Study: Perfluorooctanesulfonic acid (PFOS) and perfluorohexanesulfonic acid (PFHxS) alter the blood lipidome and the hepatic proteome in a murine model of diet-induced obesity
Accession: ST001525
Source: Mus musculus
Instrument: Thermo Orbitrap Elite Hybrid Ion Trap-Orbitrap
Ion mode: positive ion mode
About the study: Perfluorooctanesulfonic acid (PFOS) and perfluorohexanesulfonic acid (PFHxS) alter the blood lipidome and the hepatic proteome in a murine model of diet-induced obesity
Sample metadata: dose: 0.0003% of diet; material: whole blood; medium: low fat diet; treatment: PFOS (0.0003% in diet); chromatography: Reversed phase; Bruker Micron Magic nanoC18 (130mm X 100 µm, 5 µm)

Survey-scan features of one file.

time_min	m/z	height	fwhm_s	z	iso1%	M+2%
21.66	547.332	2.8e4	11	1	25	4
21.69	569.314	3.6e4	11	1	24	5
22.07	610.184	4.7e4	232	1	46	27
22.10	648.380	1.2e5	13	1	30	6
22.10	536.165	9.7e4	233	1	36	25
22.10	653.335	8.9e4	13	1	29	6
22.10	503.108	7.0e4	572	1	31	21
22.10	631.353	6.1e4	13	1	27	6
22.14	445.120	2.0e5	1874	1	31	20
22.14	519.139	7.7e4	1770	1	36	-
22.14	462.147	3.9e4	1022	1	25	20
22.26	608.385	7.1e4	11	1	26	5
22.26	613.340	3.7e4	11	1	25	5
22.26	591.358	2.8e4	13	1	27	5
22.64	692.406	6.0e4	11	1	33	8
22.64	697.361	3.2e4	11	1	37	7
22.64	675.380	2.6e4	10	1	34	6
22.73	652.411	3.6e4	11	1	27	7
23.10	736.432	3.5e4	11	1	35	6
24.27	523.304	2.2e4	17	2	52	-
24.58	553.830	2.1e4	19	2	55	-
24.61	545.317	3.4e4	17	2	47	-
24.83	567.330	3.7e4	16	2	58	-
24.83	575.843	2.6e4	19	2	61	-
25.13	589.343	5.2e4	15	2	55	-
25.13	597.856	3.6e4	15	2	56	-
25.13	608.847	2.2e4	15	2	56	-
25.13	600.334	2.2e4	15	2	56	-
25.43	611.356	5.0e4	15	2	61	-
25.43	619.869	3.9e4	15	2	53	-
25.67	633.369	4.5e4	17	2	65	-
25.67	641.883	3.3e4	17	2	59	-
25.89	655.382	3.4e4	16	2	62	-
25.89	663.896	2.6e4	17	2	54	-
26.17	677.396	2.2e4	15	2	66	-
27.87	413.077	2.7e4	21	1	22	3
30.09	523.114	3.4e4	13	1	27	5
30.73	538.281	2.4e4	32	1	28	5
33.03	400.079	3.4e4	16	1	19	-
33.29	399.245	1.7e5	22	-	-	-
33.29	467.102	6.9e4	159	-	-	-
33.48	360.027	2.1e4	92	1	7	-
33.69	393.297	9.5e4	47	1	18	2
33.69	414.269	2.9e4	55	1	11	-
33.76	462.267	1.2e5	30	1	19	2
33.76	395.256	2.5e4	31	1	18	-
33.76	538.279	2.4e4	31	1	27	-
33.82	359.028	1.1e5	115	-	-	-
34.17	400.984	5.8e4	149	1	20	16
34.25	463.130	2.5e4	32	1	22	16
34.35	415.051	6.7e4	16	1	17	12
34.35	431.276	5.3e4	12	1	19	-
34.35	355.263	5.2e4	12	1	16	-
34.47	411.094	7.7e5	150	1	36	18
34.54	413.073	3.3e4	154	-	-	-
34.58	431.086	6.8e4	101	-	-	-
34.58	358.066	2.7e4	154	-	-	-
34.58	487.092	2.2e4	168	-	-	-
34.84	486.113	2.3e5	118	-	-	-
34.84	487.109	1.2e5	115	1	16	-
34.90	427.186	4.8e5	37	1	20	2
34.90	405.203	2.4e5	42	1	18	1
34.90	449.167	2.1e4	27	1	17	-
35.01	416.036	4.1e4	175	-	-	-
35.07	417.033	2.6e4	177	1	18	-
35.12	430.089	1.2e5	98	-	-	-
35.12	415.051	6.5e4	13	1	18	11
35.20	485.112	5.5e5	139	-	-	-
35.23	559.130	1.2e5	93	1	33	18
35.23	355.263	1.2e5	12	1	17	-
35.23	431.277	5.3e4	13	1	18	-
35.34	355.070	1.3e6	154	1	35	19
35.40	425.157	2.6e4	11	1	18	-
35.49	409.163	7.9e4	12	1	18	-
35.64	387.154	2.5e4	14	1	17	-
35.92	398.241	2.8e6	118	1	25	3
36.03	376.259	7.9e6	61	1	25	3
36.03	393.286	1.5e5	13	1	18	1
36.03	773.492	1.4e5	13	1	40	8
36.03	751.510	7.0e4	11	1	40	9
36.03	768.536	3.3e4	13	1	44	12
36.14	616.176	5.3e5	20	1	41	5
36.14	614.180	2.1e4	20	1	30	-
36.45	513.230	9.3e4	17	1	17	-
36.59	409.176	2.1e6	15	1	22	2
36.59	387.194	1.6e6	15	1	22	2
36.59	461.212	3.1e4	15	1	16	9
36.70	453.173	1.1e5	11	1	14	2
36.70	390.275	2.5e4	14	-	-	-
36.70	502.292	2.1e4	39	1	22	-
36.77	437.193	2.2e5	11	1	22	2
36.77	415.211	4.2e4	11	1	21	-
36.85	414.073	3.6e4	30	-	-	-
36.85	381.280	2.1e4	100	-	-	-
36.90	485.113	8.4e5	208	1	43	26
36.90	373.256	2.5e4	12	-	-	-
37.03	539.210	7.5e5	16	1	26	3
37.03	534.254	1.2e5	16	1	17	-
37.03	506.360	8.5e4	117	-	-	-
37.10	524.371	1.3e5	132	1	22	3
37.10	517.228	6.5e4	11	1	15	-
37.17	359.240	1.0e5	13	1	12	-
37.17	489.070	4.7e4	56	1	22	16
37.17	427.118	3.9e4	17	1	21	-
37.24	599.266	3.6e4	13	-	-	-
37.24	463.130	2.3e4	134	1	26	-
37.55	413.074	1.8e5	18	1	21	12
37.60	625.246	1.0e5	13	1	25	-
37.60	620.290	2.3e4	13	1	30	-
37.77	357.278	1.1e5	14	1	19	-
37.77	415.282	6.9e4	14	1	18	-
38.01	734.568	2.2e4	188	-	-	-
38.06	760.584	7.2e4	162	1	40	-
38.06	782.568	6.1e4	163	1	40	-
38.06	758.568	3.8e4	190	-	-	-
38.06	810.599	2.2e4	166	1	47	-
38.06	786.599	2.2e4	158	1	40	-
38.08	352.340	5.7e4	93	1	13	-
38.27	413.074	5.1e4	10	1	16	-
38.45	487.093	1.9e5	25	1	26	-
38.80	490.055	3.7e4	107	-	-	-
38.97	489.088	2.6e4	11	-	-	-
39.17	577.133	7.4e4	12	1	24	5
39.17	421.233	2.3e4	15	1	14	-
39.48	411.094	1.1e6	18	1	36	20
39.48	389.112	2.4e4	13	1	17	11
39.72	559.131	8.3e5	58	1	51	32
39.72	554.175	3.8e4	22	1	34	23
40.39	561.111	1.8e5	12	1	38	20
40.39	418.995	3.1e4	38	-	-	-
40.56	633.149	6.5e4	47	1	49	25
40.56	1112.287	5.4e4	10	1	84	58
40.56	1039.267	5.1e4	10	-	-	-
40.56	463.130	3.8e4	10	1	30	19
40.56	966.247	3.3e4	10	-	-	-
40.56	707.167	2.4e4	10	1	50	36
40.56	760.199	2.2e4	10	1	74	56
41.14	485.112	2.2e6	16	1	43	25
41.14	445.120	9.0e5	20	1	40	22
41.14	359.028	3.6e5	30	-	-	-
41.14	432.086	3.3e5	41	-	-	-
41.14	889.231	1.8e5	16	1	79	61
41.14	360.027	6.7e4	16	-	-	-
41.14	361.024	5.5e4	16	1	17	5
41.14	463.130	4.5e4	16	1	27	-
41.14	635.128	4.1e4	42	1	44	28
41.14	873.199	2.2e4	16	1	85	55
41.14	544.338	2.1e4	34	1	29	-
41.28	352.340	3.6e5	26	1	13	1
41.28	490.055	1.0e5	29	-	-	-
41.28	491.052	5.8e4	29	-	-	-
41.28	469.081	3.6e4	26	1	27	17
41.28	505.086	3.1e4	21	1	26	19
41.67	637.304	5.6e4	18	1	30	-
41.67	581.242	2.4e4	13	1	31	-
41.97	469.313	6.6e4	11	1	17	-
42.21	352.340	2.6e5	39	-	-	-
42.21	537.535	1.4e5	28	1	27	5
42.21	425.288	3.3e4	11	1	23	-
42.33	353.344	2.7e4	44	-	-	-
42.50	355.070	1.7e7	46	1	36	24
42.50	359.063	1.7e5	46	1	4	2
42.62	373.099	7.4e5	31	-	-	-
42.62	559.131	6.5e5	28	1	41	20
42.62	519.138	1.3e5	41	1	34	20
42.62	374.097	9.5e4	31	-	-	-
42.62	375.095	3.1e4	31	1	9	-
42.76	633.149	9.2e5	19	1	53	28
42.76	352.340	6.7e5	82	1	15	1
42.76	416.038	4.8e5	103	-	-	-
42.76	475.003	1.8e5	101	1	30	-
42.76	563.073	1.6e5	101	1	38	22
42.76	1037.269	9.2e4	102	1	102	-
42.76	815.212	7.3e4	78	1	79	-
42.76	709.147	6.5e4	45	1	51	37
42.76	628.193	6.2e4	18	-	-	-
42.76	760.583	5.8e4	47	1	45	8
42.76	549.021	5.6e4	83	1	42	26
42.76	418.996	5.5e4	18	-	-	-
42.76	1040.267	5.2e4	102	1	59	-
42.76	782.567	4.1e4	47	1	38	15
42.76	579.104	3.8e4	47	1	44	27
42.76	594.157	3.6e4	19	-	-	-
42.76	758.567	2.5e4	47	1	51	-
42.76	623.039	2.3e4	83	1	44	37
42.76	742.194	2.1e4	22	-	-	-
42.76	818.210	2.1e4	78	1	45	-
42.82	537.535	3.7e5	47	1	27	4
42.82	639.627	4.4e4	55	1	48	12
42.82	369.352	3.0e4	55	1	27	-
43.18	469.081	5.7e4	42	1	23	16
43.25	1039.268	8.5e4	86	-	-	-
43.25	1005.241	3.7e4	15	1	59	30
43.25	855.204	3.6e4	16	1	60	53
43.25	1260.326	3.5e4	64	-	-	-
43.25	929.223	3.4e4	16	1	81	68
43.25	1225.298	3.3e4	12	1	111	-
43.25	447.099	3.0e4	26	1	31	18
43.25	1152.280	2.8e4	12	1	89	54
43.25	911.212	2.4e4	19	1	86	-
43.25	1151.279	2.4e4	12	-	-	-
43.32	817.210	3.7e4	83	-	-	-
43.32	369.122	2.3e4	83	-	-	-
43.73	633.149	1.3e6	31	1	56	34
43.73	503.107	1.2e6	53	1	41	23
43.73	373.098	5.6e5	34	1	11	-
43.73	889.231	1.9e5	63	1	81	64
43.73	577.125	1.5e5	34	-	-	-
43.73	593.156	1.1e5	27	1	43	29
43.73	1112.288	8.0e4	34	-	-	-
43.73	628.193	7.0e4	30	1	44	31
43.73	521.117	5.1e4	46	1	38	25
43.73	1114.286	4.7e4	63	-	-	-
43.73	1003.242	4.2e4	50	1	81	-
43.73	637.091	2.8e4	101	-	-	-
43.80	543.099	1.0e5	27	1	40	20
43.80	707.167	5.8e4	49	1	57	39
43.80	689.156	3.2e4	51	1	59	-
43.80	741.193	2.9e4	34	-	-	-
44.57	373.103	3.4e4	59	-	-	-
44.64	578.125	6.1e4	32	1	56	23
44.64	1226.298	2.2e4	23	1	97	62
44.71	684.202	1.1e6	25	1	57	35
44.71	504.108	1.0e6	25	-	-	-
44.71	651.144	6.9e5	23	1	52	31
44.71	489.055	6.9e5	44	1	32	18
44.71	505.105	5.9e5	25	1	21	6
44.71	963.250	5.7e5	23	1	94	78
44.71	352.340	4.9e5	42	1	14	2
44.71	889.231	3.0e5	23	1	75	65
44.71	537.535	2.5e5	25	1	27	5
44.71	689.157	2.5e5	21	1	50	31
44.71	475.003	2.3e5	44	1	29	-
44.71	563.073	2.3e5	27	1	38	24
44.71	1037.268	1.4e5	23	1	91	78
44.71	1003.242	1.2e5	27	1	87	68
44.71	1185.306	1.2e5	23	1	113	105
44.71	418.996	9.6e4	23	1	23	17
44.71	521.117	9.0e4	25	1	38	20
44.71	367.992	7.8e4	27	-	-	-
44.71	549.021	6.8e4	44	1	42	24
44.71	760.583	5.4e4	38	1	48	9
44.71	637.091	5.3e4	27	1	46	33
44.71	947.218	4.9e4	23	1	87	75
44.71	741.193	4.7e4	23	1	67	42
44.71	816.212	4.4e4	27	1	76	-
44.71	397.383	4.0e4	42	1	35	-
44.71	998.286	3.9e4	21	1	96	81
44.71	782.567	3.9e4	38	1	44	12
44.71	929.223	3.9e4	25	1	83	59
44.71	781.185	3.4e4	25	1	67	39
44.71	873.199	3.4e4	19	1	70	52
44.71	527.159	3.2e4	21	1	29	19
44.71	1259.324	3.0e4	23	1	125	-
44.71	758.567	3.0e4	40	1	45	-
44.71	653.123	3.0e4	23	1	55	36
44.71	639.627	2.9e4	21	1	49	-
44.71	725.162	2.9e4	23	1	55	39
44.71	906.257	2.7e4	25	1	87	59
44.71	855.204	2.6e4	38	1	77	51
44.71	623.039	2.4e4	44	1	55	36
44.71	483.133	2.4e4	38	1	36	19
44.71	1116.284	2.2e4	23	1	47	-
44.71	788.614	2.1e4	25	1	49	-
44.78	543.099	2.3e5	30	1	28	19
44.78	783.165	5.8e4	46	1	60	43
45.64	543.099	3.4e5	21	1	33	19
45.71	684.202	1.7e6	21	1	64	40
45.71	689.157	5.6e5	25	1	50	32
45.71	702.212	3.3e5	21	1	54	34
45.71	506.104	2.8e5	41	-	-	-
45.71	563.073	2.3e5	45	1	42	26
45.71	521.117	2.1e5	25	1	29	20
45.71	1037.268	2.1e5	21	1	97	92
45.71	577.125	1.8e5	21	1	42	24
45.71	1185.305	1.7e5	25	1	113	-
45.71	815.212	8.9e4	25	1	74	62
45.71	418.996	8.8e4	41	1	30	21
45.71	537.534	8.0e4	29	1	33	-
45.71	483.133	7.7e4	25	1	26	18
45.71	908.256	6.9e4	21	-	-	-
45.71	505.088	6.6e4	41	1	35	23
45.71	637.092	6.5e4	25	1	54	-
45.71	507.100	5.6e4	41	1	28	-
45.71	549.021	5.5e4	45	-	-	-
45.71	579.104	5.3e4	21	1	42	-
45.71	1259.324	5.1e4	25	1	109	-
45.71	911.212	4.9e4	25	-	-	-
45.71	912.213	4.6e4	25	1	75	31
45.71	855.204	4.4e4	25	1	78	65
45.71	653.123	4.1e4	17	1	52	36
45.71	1225.297	3.8e4	25	1	108	-
45.71	1148.324	2.8e4	21	1	62	-
45.71	595.136	2.3e4	21	1	50	30
46.12	527.158	2.8e4	17	-	-	-
46.54	527.159	3.5e4	16	1	33	-
46.61	652.145	7.1e5	57	1	64	22
46.68	654.123	2.1e4	32	-	-	-
46.88	655.140	5.7e4	57	1	33	-
46.88	693.152	3.5e4	37	-	-	-
47.08	429.089	2.8e7	74	1	43	29
47.08	373.098	6.9e5	37	1	3	4
47.08	433.082	3.9e5	70	1	13	2
47.08	374.097	7.1e4	37	1	12	-
47.08	415.073	3.3e4	17	-	-	-
47.08	362.024	3.2e4	57	-	-	-
47.08	413.058	2.7e4	66	1	41	-
47.08	766.579	2.4e4	25	-	-	-
47.15	445.120	5.9e6	41	1	45	25
47.15	667.176	1.9e6	53	1	62	38
47.15	359.028	1.5e6	61	1	20	16
47.15	651.144	1.3e6	57	-	-	-
47.15	702.213	1.1e6	33	1	58	35
47.15	685.186	1.5e5	16	1	48	41
47.15	449.113	8.2e4	33	1	14	-
47.15	463.130	7.9e4	29	1	30	18
47.15	382.044	3.9e4	57	1	23	17
47.22	707.168	4.7e6	33	1	65	51
47.22	723.141	4.5e4	37	1	51	49
47.43	911.212	9.7e4	33	1	74	-
47.43	914.212	3.0e4	33	-	-	-
47.43	1060.249	2.4e4	37	-	-	-
47.43	1059.249	2.2e4	58	-	-	-
47.49	369.086	2.2e4	41	-	-	-
47.63	999.287	3.6e5	46	1	87	47
47.70	963.251	2.6e6	46	1	95	88
47.70	663.453	1.5e6	50	1	42	9
47.70	764.573	6.2e5	29	1	44	11
47.70	612.163	4.8e5	21	1	42	25
47.70	607.391	1.9e5	70	1	41	8
47.70	579.105	1.2e5	37	1	47	32
47.70	969.244	8.7e4	46	-	-	-
47.70	551.327	4.8e4	103	1	38	-
47.70	686.437	4.6e4	50	1	26	-
47.70	495.266	3.6e4	107	1	33	-
47.70	767.134	2.7e4	37	1	70	54
47.84	433.088	3.3e4	29	-	-	-
47.91	1003.242	7.9e5	58	1	91	80
47.91	967.247	6.2e5	46	1	39	-
47.91	998.287	4.2e5	46	-	-	-
47.91	906.257	1.9e5	46	1	84	63
47.91	947.219	1.8e5	46	1	94	70
47.91	685.434	1.0e5	50	-	-	-
47.91	1146.323	8.6e4	46	1	106	86
47.91	913.213	5.2e4	17	1	53	-
47.91	566.569	3.5e4	188	-	-	-
47.91	1220.342	3.3e4	54	-	-	-
47.91	1072.305	3.1e4	46	1	95	83
47.91	1054.294	2.9e4	54	1	101	90
47.91	970.243	2.9e4	46	-	-	-
47.91	801.180	2.6e4	33	-	-	-
47.91	1060.250	2.4e4	17	-	-	-
47.91	1059.249	2.1e4	17	-	-	-
47.91	1023.238	2.1e4	33	1	64	-
47.98	1151.279	1.5e5	58	1	103	90
47.98	557.151	7.2e4	61	1	45	23
47.98	1225.298	5.5e4	58	1	116	-
47.98	1077.260	5.0e4	62	1	89	83
47.98	850.249	4.9e4	54	1	81	50
47.98	1221.343	4.7e4	46	1	79	61
47.98	860.181	3.9e4	57	-	-	-
47.98	858.204	2.1e4	34	-	-	-
48.05	543.136	6.0e4	37	1	41	19
48.12	397.383	4.7e4	107	1	30	-
48.32	857.184	1.6e5	45	1	72	57
48.32	624.198	2.5e4	58	1	42	26
48.80	565.566	1.1e5	123	-	-	-
48.93	617.118	9.4e5	45	1	44	25
49.00	358.067	8.1e5	102	-	-	-
49.00	400.985	7.4e5	142	1	20	15
49.00	402.964	8.8e4	146	-	-	-
49.00	650.178	6.0e4	41	1	49	32
49.00	636.162	3.3e4	41	1	48	30
49.21	595.137	7.0e5	49	1	39	25
49.21	612.165	2.8e5	29	1	43	27
49.21	505.088	1.5e5	54	1	34	-
49.41	352.340	9.1e5	86	-	-	-
49.48	357.068	5.0e6	114	-	-	-
49.55	895.226	9.2e4	76	1	38	14
49.55	375.077	2.7e4	118	-	-	-
49.55	354.337	2.3e4	104	1	35	-
49.62	429.089	3.1e7	65	1	42	29
49.62	489.056	1.3e6	162	1	32	17
49.62	507.101	4.7e5	44	1	22	5
49.62	433.082	3.9e5	69	1	15	-
49.62	367.992	2.7e5	68	1	18	14
49.62	418.996	2.4e5	122	1	24	19
49.62	475.003	2.4e5	118	1	33	-
49.62	389.112	7.0e4	40	1	22	26
49.62	419.031	6.0e4	52	1	23	-
49.62	362.024	4.1e4	80	-	-	-
49.62	448.099	3.5e4	76	-	-	-
49.62	493.049	2.6e4	137	-	-	-
49.62	929.265	2.5e4	65	-	-	-
49.62	403.981	2.3e4	134	-	-	-
49.69	503.108	2.6e7	52	1	49	36
49.69	355.070	2.5e7	110	1	35	-
49.69	415.037	5.4e6	64	1	36	20
49.69	359.028	1.9e6	87	1	19	13
49.69	373.098	9.7e5	40	1	3	4
